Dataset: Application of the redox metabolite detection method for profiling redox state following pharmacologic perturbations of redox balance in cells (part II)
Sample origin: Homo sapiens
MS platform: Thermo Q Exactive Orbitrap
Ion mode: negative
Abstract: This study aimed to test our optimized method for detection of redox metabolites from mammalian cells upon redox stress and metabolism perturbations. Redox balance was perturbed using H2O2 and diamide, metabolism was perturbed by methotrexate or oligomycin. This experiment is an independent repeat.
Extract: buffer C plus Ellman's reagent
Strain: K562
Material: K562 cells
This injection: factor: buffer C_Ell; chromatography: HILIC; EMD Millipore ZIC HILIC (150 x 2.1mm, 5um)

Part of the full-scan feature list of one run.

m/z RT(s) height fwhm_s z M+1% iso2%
304.955 537 1.3e5 9 - - -
157.087 537 1.0e5 28 - - -
430.010 537 9.1e4 5 - - -
277.057 537 9.0e4 11 - - -
321.095 537 8.5e4 9 - - -
360.124 537 8.1e4 13 - - -
559.134 537 7.4e4 12 - - -
263.041 537 6.4e4 11 - - -
239.036 537 6.2e4 6 - - -
395.100 537 5.8e4 15 - - -
383.986 539 1.4e5 13 - - -
393.085 539 1.3e5 13 - - -
309.916 540 5.3e5 12 - - -
353.073 540 2.9e5 11 - - -
114.028 540 2.7e5 24 - - -
125.024 540 2.3e5 26 - - -
145.051 540 1.6e5 24 - - -
685.138 540 1.6e5 10 1 26 -
115.040 540 1.6e5 28 - - -
360.071 540 1.4e5 11 - - -
334.126 540 1.4e5 6 - - -
278.982 540 1.2e5 14 - - -
547.169 540 1.1e5 12 - - -
275.054 540 1.0e5 12 - - -
256.237 540 9.7e4 32 - - -
516.029 540 9.5e4 9 - - -
250.046 540 9.0e4 6 - - -
288.022 540 8.6e4 6 - - -
350.023 540 8.6e4 13 - - -
261.983 540 8.4e4 6 - - -
282.065 540 8.0e4 11 - - -
226.002 540 7.7e4 6 - - -
99.045 540 7.4e4 9 - - -
425.147 540 6.9e4 9 - - -
122.991 540 6.8e4 9 - - -
277.944 540 6.8e4 11 - - -
422.231 540 6.3e4 9 - - -
427.127 540 6.3e4 6 - - -
327.077 540 5.9e4 6 - - -
227.993 540 5.6e4 13 - - -
487.049 541 5.7e4 11 - - -
359.120 542 6.0e5 11 - - -
95.014 542 5.6e5 28 - - -
397.080 542 4.5e5 12 1 16 -
229.977 542 4.0e5 9 - - -
149.046 542 3.7e5 28 - - -
803.099 542 2.8e5 11 - - -
141.989 542 2.8e5 17 - - -
378.073 542 2.8e5 35 - - -
311.169 542 2.6e5 14 1 16 -
793.177 542 2.5e5 9 - - -
347.026 542 2.2e5 19 - - -
380.073 542 2.0e5 17 - - -
131.024 542 1.4e5 13 - - -
153.017 542 1.2e5 13 - - -
396.084 542 1.2e5 17 - - -
329.997 542 1.2e5 11 - - -
163.062 542 1.1e5 28 - - -
311.912 542 1.1e5 9 - - -
380.048 542 1.1e5 13 - - -
562.038 542 1.0e5 6 - - -
300.120 542 9.6e4 10 - - -
419.068 542 8.9e4 15 - - -
122.025 542 7.8e4 13 - - -
678.140 542 7.6e4 11 1 16 -
298.114 542 7.4e4 9 - - -
522.105 542 7.3e4 9 - - -
293.052 542 7.2e4 13 - - -
206.026 542 7.2e4 11 - - -
407.168 542 7.1e4 9 - - -
397.964 542 6.5e4 6 - - -
229.959 542 6.4e4 9 - - -
220.147 542 6.4e4 6 - - -
426.938 542 6.3e4 9 - - -
269.088 542 6.3e4 6 - - -
331.001 542 6.1e4 4 - - -
246.020 542 6.0e4 15 - - -
118.023 542 6.0e4 11 - - -
362.994 542 5.9e4 6 - - -
403.093 542 5.7e4 6 - - -
401.058 543 4.8e5 12 1 16 -
342.060 543 2.2e5 9 1 6 -
684.089 543 6.9e4 11 1 53 -
288.076 544 5.1e5 6 1 13 -
381.032 544 4.6e5 11 1 16 -
227.104 544 3.9e5 11 - - -
842.172 544 3.8e5 9 - - -
181.029 544 3.3e5 13 - - -
321.047 544 2.3e5 11 1 5 -
663.152 544 2.1e5 10 1 25 9
231.099 544 1.9e5 14 - - -
102.028 544 1.7e5 24 - - -
831.158 544 1.7e5 9 - - -
100.986 544 1.6e5 30 - - -
336.095 544 1.5e5 5 - - -
493.125 544 1.5e5 9 1 28 -
314.113 544 1.4e5 5 - - -
239.065 544 1.4e5 5 - - -
169.014 544 1.4e5 13 - - -
254.078 544 1.3e5 5 - - -
